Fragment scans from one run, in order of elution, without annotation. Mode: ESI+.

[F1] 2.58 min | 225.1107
111.0768 20
127.0751 19
137.0206 17
147.1179 15
149.0936 24
159.1200 21
161.1264 28
167.0668 18
197.1195 21
203.1093 15
207.0983 24
207.1383 28
209.0787 21
225.1076 100

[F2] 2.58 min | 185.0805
113.9607 7
116.0676 8
125.0928 4
153.0529 11
154.0574 7
157.0614 9
158.1252 14
166.0912 11
170.0528 51
171.0631 10
185.0767 100

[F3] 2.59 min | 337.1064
109.0671 5
110.9751 9
132.0507 6
230.9909 6
244.1195 10
259.1279 6
277.1787 6
279.2753 8
292.1211 10
319.1629 6
321.1846 6
328.1239 5
335.1838 22
337.1082 100

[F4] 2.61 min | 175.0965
83.0839 10
99.0840 10
111.0793 16
112.0840 8
120.0813 10
157.0840 27
160.0876 7
175.0947 100

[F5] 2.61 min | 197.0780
115.0759 14
165.0532 17
167.0660 17
173.0229 15
195.1118 14
197.0814 100

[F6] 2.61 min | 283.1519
97.0635 7
107.0837 7
123.0782 7
123.1200 7
129.0886 14
165.0855 6
173.1490 7
211.1093 7
219.2110 9
224.1561 7
247.2378 6
265.1503 11
281.1399 6
283.1505 100

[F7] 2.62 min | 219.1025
121.1029 4
129.0726 13
161.1345 13
175.0690 9
176.1214 12
189.0878 19
189.1052 12
199.9022 24
219.1036 100

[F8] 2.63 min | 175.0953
83.0930 8
111.0830 6
130.0990 3
157.0845 25
158.0071 4
175.0983 100

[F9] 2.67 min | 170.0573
109.1001 14
135.0833 10
153.0896 11
155.0321 19
170.0573 100

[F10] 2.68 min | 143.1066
97.0999 47
107.0835 22
125.0947 100
143.1046 99

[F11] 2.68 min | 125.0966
81.0694 22
97.1018 70
102.9704 28
125.0983 100

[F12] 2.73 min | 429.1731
147.0432 17
155.0857 18
179.0579 12
199.0621 12
213.1031 18
251.1253 100
267.0933 15
269.0664 19
269.1367 30
273.1713 13
277.0833 17
291.1431 18
347.1318 15
360.2222 13

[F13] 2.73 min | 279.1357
123.0792 62
132.0986 81
181.0420 53
181.1029 63
183.0994 50
187.0752 100
191.0854 67
205.0842 65
207.1160 61
244.1624 48
249.0978 50
249.1464 50
261.1609 98
263.1246 53

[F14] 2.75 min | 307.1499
99.0797 63
109.0962 63
129.0515 63
167.0654 72
178.1244 84
218.1685 93
227.1553 63
262.1581 100
270.1357 77
289.1332 60
290.1791 83
291.1510 81
303.0786 63
305.1534 89

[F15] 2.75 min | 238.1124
95.0513 95
95.0821 62
99.0441 63
109.1022 54
132.0960 79
175.1058 57
187.0792 69
189.0915 73
191.1025 72
193.1089 63
219.1026 100
220.1037 55
221.0478 69
236.1008 55

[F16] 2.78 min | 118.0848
115.0560 15
118.0883 100

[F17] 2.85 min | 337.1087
119.0872 53
173.1358 48
181.0476 53
219.0947 67
236.1349 47
251.0803 38
271.0534 45
289.0971 59
317.1379 38
320.1759 51
321.2106 41
335.1554 100
335.1895 97
335.2108 55

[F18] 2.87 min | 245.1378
95.0875 13
97.0968 24
125.0959 13
129.1034 12
146.0538 11
167.1177 13
171.0928 10
179.0014 11
189.1130 24
191.1052 12
211.1314 11
217.0903 10
227.1236 47
245.1404 100

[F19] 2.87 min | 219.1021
131.0524 11
136.0813 15
144.0581 13
148.0582 15
157.0649 18
159.0791 11
160.0490 14
185.1130 9
188.0894 7
189.0923 17
201.0730 13
202.0919 9
219.0984 100

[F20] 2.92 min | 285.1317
109.0696 20
113.0616 19
130.0464 18
137.1285 24
166.0985 17
187.1131 20
211.1020 20
217.1188 17
244.2297 22
247.1220 26
265.1801 18
283.1306 42
283.1569 22
285.1285 100

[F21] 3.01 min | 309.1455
181.0516 11
187.0631 9
191.1049 8
192.0687 11
199.0732 8
201.0517 8
209.1129 8
211.0699 8
249.1159 8
263.2462 13
291.1911 9
292.1099 9
307.1569 24
309.1470 100

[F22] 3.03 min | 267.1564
86.0926 3
95.0880 3
125.0950 3
169.1240 5
174.0629 5
206.0871 5
207.1376 8
209.0784 4
209.1187 11
217.0906 5
219.0833 5
249.1084 4
249.1476 4
267.1571 100

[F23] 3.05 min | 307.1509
123.0036 3
178.0771 4
179.1456 3
181.0462 3
219.1348 3
233.1132 4
245.0633 4
261.0699 4
263.1088 3
289.1446 8
290.2052 3
291.1693 6
305.1310 4
307.1492 100

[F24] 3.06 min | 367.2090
120.0799 8
169.0377 8
169.1050 7
211.0955 15
263.1265 9
264.0846 10
297.9967 9
331.1676 10
344.2404 9
349.1758 9
361.2223 13
365.1368 37
365.2025 21
367.2075 100

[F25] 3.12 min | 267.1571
165.1262 4
168.1104 6
197.1164 9
201.1267 5
203.1499 4
209.1132 27
210.1181 4
223.1166 4
231.1337 5
249.1124 17
249.1484 16
252.0792 4
265.1423 7
267.1573 100

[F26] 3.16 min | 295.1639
99.0438 9
121.0415 12
139.0503 21
153.1245 8
161.0910 10
177.0668 13
193.1173 14
209.1180 10
277.1487 22
287.1617 8
293.1094 12
293.1491 8
293.2083 8
295.1606 100

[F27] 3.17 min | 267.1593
84.0466 20
97.0629 22
111.0740 36
120.0756 34
153.0504 19
163.1011 20
208.1454 19
209.1188 100
217.1121 19
223.1323 36
232.1410 31
249.1168 45
249.1455 84
250.1543 33

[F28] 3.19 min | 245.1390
86.0947 6
99.0798 5
121.0915 5
143.1159 5
163.1154 10
181.1253 6
183.1398 5
191.1011 8
198.1851 5
209.1174 10
227.1346 7
229.1456 6
241.0854 6
245.1376 100

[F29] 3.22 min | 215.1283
103.0438 18
142.0809 4
155.1100 14
155.1284 14
172.1364 11
187.0876 13
196.1295 12
197.1118 9
197.1291 7
198.1633 9
199.1062 12
209.0364 7
215.1305 100

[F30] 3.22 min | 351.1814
109.0979 20
133.0609 16
156.0668 18
159.0923 16
211.1329 15
233.1511 14
235.1341 15
293.1355 17
296.2368 15
313.0802 21
333.1720 15
333.2009 23
335.1401 22
349.1986 100

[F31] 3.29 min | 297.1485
99.0795 16
131.0482 9
133.0613 9
177.0913 14
199.0770 20
211.0811 14
223.0770 19
237.0878 21
279.1412 62
279.1976 10
280.1439 7
295.1441 10
295.1696 13
297.1518 100

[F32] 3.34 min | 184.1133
95.0784 18
125.0638 14
131.9741 29
137.0583 35
139.1011 13
155.1059 12
161.0990 100
165.0840 15
167.1846 7
182.1475 11
184.1099 49

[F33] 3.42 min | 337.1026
86.0946 7
125.0582 7
135.1137 6
149.0957 7
181.1320 9
205.0844 7
229.1607 8
233.0757 6
263.1315 7
276.1409 6
286.0494 8
317.1620 10
335.1779 48
337.1028 100

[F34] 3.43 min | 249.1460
86.0986 2
175.0738 4
175.1152 7
183.0480 6
186.0553 8
189.0938 9
191.1056 4
231.1395 11
232.0720 9
241.0042 7
247.1660 9
249.1442 100

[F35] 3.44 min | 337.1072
98.0598 11
158.0639 10
165.1217 10
181.0452 13
203.0766 11
216.1832 11
243.1629 11
291.1835 10
307.2807 16
314.2083 14
317.1985 9
331.2176 10
335.1809 55
337.1047 100

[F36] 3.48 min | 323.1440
119.0896 16
127.1114 14
137.0546 21
155.0690 15
163.0713 24
183.1120 29
223.1359 20
233.1474 16
233.1829 18
237.0874 15
289.1794 22
304.1598 26
321.1570 22
323.1456 100

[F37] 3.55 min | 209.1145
133.1162 4
149.0637 14
149.1314 23
163.1514 17
191.1038 9
191.1438 11
192.0693 10
193.1245 13
209.1175 100

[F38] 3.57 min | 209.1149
84.0825 14
109.0695 14
121.0637 10
127.0628 14
127.1124 19
133.0990 20
134.0309 10
135.0858 13
137.0991 16
175.1435 23
182.1140 14
190.0893 9
191.1443 27
209.1113 100

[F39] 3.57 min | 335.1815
110.0717 12
147.0777 9
159.1025 18
167.0683 11
192.1030 11
215.1340 13
222.0752 10
295.1283 14
301.1989 12
303.1788 15
319.1935 11
333.1637 10
333.2039 9
335.1852 100

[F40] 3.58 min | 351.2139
109.0662 5
113.0593 8
145.0780 5
165.0709 6
167.0687 6
167.1080 6
176.1233 5
201.0895 6
268.1551 6
314.9989 6
327.1678 6
349.1910 29
349.2610 8
351.2117 100

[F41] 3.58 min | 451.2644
86.0961 10
174.0966 7
214.0850 6
224.0629 7
239.1145 10
249.0647 7
333.2467 8
351.1732 7
413.2349 8
416.2357 7
431.2295 8
434.2961 9
449.2599 21
451.2644 100

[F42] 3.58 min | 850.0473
167.0683 6
175.1223 6
193.0794 7
209.0875 5
276.9765 8
319.9280 7
320.9339 6
377.1109 6
543.9561 6
583.9672 6
675.9831 12
807.9920 100
809.0051 13
850.0447 26

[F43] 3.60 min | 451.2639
159.0650 8
180.1370 8
273.1436 8
278.1362 8
290.1583 7
333.1643 8
335.1815 7
351.1779 8
391.2121 12
433.2472 8
435.2838 7
449.2023 9
449.2544 25
451.2651 100

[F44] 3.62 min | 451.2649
174.0974 24
177.0931 23
187.0964 23
193.1267 21
245.1399 19
247.1384 26
262.1105 21
277.1430 19
286.1585 21
319.1567 26
369.1796 19
433.2775 23
449.2159 26
449.2545 100

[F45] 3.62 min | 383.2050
123.0343 11
141.0886 8
153.0911 13
159.0785 10
160.1123 8
161.0516 9
167.0669 14
168.0710 12
254.1477 8
287.1676 8
364.2139 9
381.1912 13
381.2250 20
383.2045 100

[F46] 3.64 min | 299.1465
99.0499 6
107.0522 9
113.1342 6
121.0670 6
176.1618 8
179.1459 6
211.0717 15
243.1608 7
251.1728 6
257.2440 11
280.1983 6
281.1580 6
297.1424 14
299.1438 100

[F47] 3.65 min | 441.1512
91.0551 74
93.0705 66
137.0966 69
151.0771 100
213.0923 73
223.0931 71
227.1257 72
258.1222 73
300.1119 79
302.2347 85
407.2299 99
413.1292 79
423.2420 72
438.2017 79

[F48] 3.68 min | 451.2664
120.0841 7
165.0847 10
175.1002 7
211.1382 7
227.1267 16
249.1134 11
249.1528 6
309.1858 7
311.0615 7
347.1793 10
390.1891 7
433.2359 7
449.2447 34
451.2654 100

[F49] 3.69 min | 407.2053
109.0619 8
147.1148 6
168.0754 6
179.0418 6
225.1033 7
231.0753 7
249.1469 11
251.1228 30
293.1369 12
310.0760 6
389.2261 6
391.2066 6
405.2211 15
407.2015 100

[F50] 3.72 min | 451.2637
135.0788 13
245.1348 25
249.1067 10
256.1411 10
279.1439 11
291.1453 11
302.1657 10
305.1677 10
335.1849 11
433.2575 16
435.2745 16
436.2797 11
449.2536 49
451.2699 100

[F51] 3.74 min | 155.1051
95.0849 100
104.8806 22
113.9634 85
137.0955 65

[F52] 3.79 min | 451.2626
111.0832 9
161.0623 11
163.1141 10
199.0988 8
209.0840 8
209.1170 13
226.1148 9
227.1259 12
231.1322 10
282.0921 9
335.1753 9
431.2812 8
449.2496 58
451.2679 100

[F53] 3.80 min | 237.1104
219.2086 8
237.1118 100

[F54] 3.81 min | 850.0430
219.0610 7
247.9288 7
292.9317 7
329.0715 7
339.0109 7
342.9209 7
421.1877 8
427.1180 7
563.9617 13
675.9770 33
807.9969 100
809.0014 35
810.0204 12
850.0386 30

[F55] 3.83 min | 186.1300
99.0592 17
125.0718 9
139.9670 13
143.1095 10
146.1122 9
163.1136 100
181.1354 15
186.1294 85

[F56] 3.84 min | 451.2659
101.0703 25
125.0944 27
231.1153 27
237.1177 34
261.1313 33
300.0990 27
305.1736 40
312.2182 33
315.1954 27
333.1788 36
393.2187 53
418.2643 29
437.3113 29
449.2608 100

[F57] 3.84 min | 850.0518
81.0354 6
202.1173 8
254.9661 7
317.9337 10
391.9442 8
543.9584 7
563.9902 8
594.2107 7
655.9703 10
675.9832 16
676.9940 14
808.0018 100
809.0038 18
850.0562 50

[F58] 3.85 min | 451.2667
105.0732 6
169.1275 7
245.1392 17
251.1251 13
261.1308 8
393.2325 13
406.2184 7
417.2532 7
431.2301 8
432.1819 7
432.2798 7
433.2671 9
449.2495 35
451.2690 100

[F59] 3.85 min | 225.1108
95.0861 7
97.0993 9
127.0819 9
137.0978 12
159.0835 9
165.1260 8
179.0551 4
207.1027 6
207.1399 13
207.2104 6
208.0903 3
223.0447 6
225.1128 100

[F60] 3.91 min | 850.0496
210.9214 5
245.9341 6
319.9346 9
328.9729 7
339.9341 5
417.1557 7
523.9504 5
563.9642 12
655.9658 5
675.9801 17
808.0008 100
809.0126 8
810.0035 6
850.0442 30

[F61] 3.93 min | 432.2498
99.0415 55
105.0767 69
111.0436 69
181.0520 52
183.0714 50
209.0780 76
245.1443 58
293.2058 64
319.1462 51
367.2542 52
379.2488 53
414.2575 52
415.2343 86
432.2546 100

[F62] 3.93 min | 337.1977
85.0647 9
95.0853 7
100.0716 12
188.1284 8
196.1012 7
253.1799 8
254.1561 9
313.1460 7
318.2077 12
319.1947 6
335.1825 15
335.2172 11
335.2403 8
337.1965 100

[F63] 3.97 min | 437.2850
95.0458 4
165.0856 4
171.1018 5
179.1014 4
179.1428 5
183.1017 4
231.1121 4
249.1542 4
379.2002 4
417.2659 7
419.2764 9
435.2254 11
435.2684 18
437.2865 100

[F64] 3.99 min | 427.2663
86.0970 8
93.0695 9
109.0621 8
113.0571 8
127.1196 8
249.1472 7
282.1434 8
314.1816 8
328.0933 13
375.2521 11
425.1540 10
425.2529 11
425.2928 8
427.2621 100

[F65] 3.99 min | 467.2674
107.0880 9
139.0487 13
157.0924 13
167.0673 11
206.1175 8
250.1393 8
251.1327 37
265.1333 9
447.2859 9
449.2822 8
465.1968 11
465.2430 29
465.2784 24
467.2678 100

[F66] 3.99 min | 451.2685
95.0492 7
165.0525 6
183.1060 10
245.1424 7
255.0902 6
309.1678 7
335.1811 17
336.1848 7
345.2119 6
393.2250 12
415.2518 8
433.2512 12
449.2549 25
451.2623 100

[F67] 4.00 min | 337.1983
93.0736 8
119.0791 6
163.0781 5
190.0829 4
249.1542 5
279.2339 4
307.1111 4
317.1718 7
318.1710 4
321.1678 5
321.2013 4
335.1665 5
335.2180 17
337.1975 100

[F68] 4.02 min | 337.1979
126.0477 4
137.0595 5
137.0956 6
189.1166 4
196.0641 3
211.1360 4
212.2045 3
222.0773 3
274.1569 3
321.1700 3
335.1506 4
335.1869 6
335.2157 10
337.1978 100

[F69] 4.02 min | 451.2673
135.0771 7
173.1071 7
181.1267 8
251.1279 9
291.1454 7
293.2065 7
335.1840 35
375.2185 10
393.2275 7
431.2628 12
433.2651 12
434.2383 9
449.2473 24
451.2634 100

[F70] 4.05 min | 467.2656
104.0728 12
121.1010 9
139.0542 7
155.0891 7
189.1299 7
251.1281 16
252.1342 8
261.1105 7
309.1651 11
317.1459 7
365.1954 7
425.1624 8
465.2540 21
467.2694 100

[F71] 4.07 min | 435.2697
93.0362 4
140.1171 5
219.1104 4
226.0784 4
228.1241 4
231.1409 5
241.1396 4
269.1483 7
284.1890 4
335.1639 4
415.2350 6
417.2651 4
433.2468 18
435.2686 100

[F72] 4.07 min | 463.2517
99.0425 82
109.0644 83
185.1317 69
193.1147 84
238.1571 94
245.1559 80
261.1146 100
275.1497 100
278.1573 71
407.2165 100
415.2331 71
427.2719 88
445.2437 87
446.2176 73

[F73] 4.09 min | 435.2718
167.0632 5
167.1030 5
196.1808 5
201.0453 6
225.1109 8
261.1158 6
317.1814 6
335.1855 9
336.1924 5
417.2695 6
418.2667 5
425.7729 5
433.2443 12
435.2708 100

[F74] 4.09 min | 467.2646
121.0358 49
139.0535 41
163.0741 63
165.0484 40
189.1200 40
251.1252 100
293.1214 42
293.1990 44
301.2301 45
348.1962 41
387.2054 42
449.2639 83
465.2383 87
465.2791 83

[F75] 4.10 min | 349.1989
167.0761 16
177.1617 10
195.1019 12
249.1481 12
259.1635 10
263.1251 10
277.1981 11
303.1786 11
331.2287 13
333.1966 13
333.2255 12
334.2053 11
347.1825 25
349.1957 100

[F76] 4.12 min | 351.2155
95.0582 21
143.1088 18
145.0973 13
159.1158 22
185.1386 13
189.1272 16
229.1211 20
267.1342 22
304.1882 16
333.2020 20
349.1624 26
349.1973 69
349.2391 18
351.2194 100

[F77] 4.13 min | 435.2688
105.0352 90
125.0993 92
137.1018 47
149.1008 45
163.0794 65
181.0823 68
209.0841 43
235.1560 45
293.1319 45
309.1350 66
319.2080 46
392.2048 47
433.1916 47
433.2362 100

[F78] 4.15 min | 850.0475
158.1130 8
163.0804 6
243.0867 7
249.9030 6
319.1058 7
518.2834 7
523.9551 6
543.2532 7
641.2336 10
675.9683 13
808.0009 100
809.0110 12
847.4886 7
850.0566 24

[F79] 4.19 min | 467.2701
136.1228 8
137.0600 6
139.0539 10
145.0632 7
178.1064 6
195.1035 8
277.1421 7
407.1612 7
409.2266 11
449.2602 21
450.2606 12
465.2064 8
465.2481 23
467.2751 100

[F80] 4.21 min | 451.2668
156.0794 45
162.0944 51
165.0864 68
202.0923 41
217.1130 41
233.1589 42
235.1288 44
251.1136 53
293.2122 44
349.1656 45
431.2567 51
449.2201 91
449.2521 100
449.2974 66

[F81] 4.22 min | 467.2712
99.0443 5
141.0937 3
152.0465 4
223.0906 3
265.1141 5
277.1883 5
433.2717 5
447.2371 4
449.2701 15
464.2522 4
465.2131 5
465.2511 19
465.2840 10
467.2756 100

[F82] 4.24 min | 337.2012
89.0564 15
125.1034 16
185.1177 15
215.1188 16
239.0899 19
249.1561 17
273.1061 14
279.1763 16
282.1976 13
300.1995 14
320.2351 14
330.1916 14
335.2249 36
337.1992 100

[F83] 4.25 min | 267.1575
105.0587 13
109.0239 14
109.1001 11
111.0791 10
115.0354 10
135.1239 17
162.0683 13
181.0864 13
206.1252 11
228.2228 12
240.0453 11
244.0672 11
251.2302 14
267.1588 100

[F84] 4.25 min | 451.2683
120.0795 33
130.1281 29
165.0969 32
195.0811 42
225.1081 34
251.1252 32
279.1568 37
291.1578 35
309.1736 37
349.2004 36
419.2252 29
433.2486 33
449.2463 95
449.2636 100

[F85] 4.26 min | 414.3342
81.0691 2
89.0645 2
99.0803 2
125.0994 2
163.0802 2
183.0991 3
191.0632 3
193.0315 3
227.1473 3
293.2008 2
295.1404 3
307.1280 2
333.1403 3
414.3393 100

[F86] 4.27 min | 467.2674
95.0846 10
121.0386 13
155.1097 8
156.0828 13
169.1071 9
223.1274 9
239.1296 10
249.1540 8
251.1650 15
366.0964 8
431.2655 13
449.2675 14
465.2658 32
467.2735 100

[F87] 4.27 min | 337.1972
85.0646 100
123.0811 72
125.0620 66
161.1362 78
191.0831 81
236.0809 50
245.1571 89
279.0341 79
279.1381 50
279.1679 57
279.1945 51
293.1599 82
297.1809 90
335.2382 76

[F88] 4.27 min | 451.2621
167.1020 15
189.1240 15
227.1293 44
239.1275 27
245.1384 68
247.1640 12
333.1577 19
354.1755 13
397.2326 13
406.3108 13
415.2314 40
433.2545 17
449.2528 36
451.2668 100

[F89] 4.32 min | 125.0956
97.0980 17
107.0855 13
125.0934 100

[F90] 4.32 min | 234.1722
97.1012 12
125.0965 20
136.0724 16
163.1192 19
189.1070 16
199.0800 14
199.1298 19
211.0060 19
215.9064 6
217.1441 100

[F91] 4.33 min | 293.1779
111.1161 42
123.1161 100
135.0807 42
137.1316 88
161.0568 57
180.0721 49
183.1066 77
193.1970 43
199.1269 51
215.1277 53
219.1087 36
235.1267 58
235.1881 43
241.0755 41

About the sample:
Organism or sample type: Homo sapiens
Acquired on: maXis
Preparation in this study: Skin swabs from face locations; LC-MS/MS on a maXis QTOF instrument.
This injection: treatment: Colgate facial cleanser; time: day 14, 24 hours after use; material: facial skin swab
Data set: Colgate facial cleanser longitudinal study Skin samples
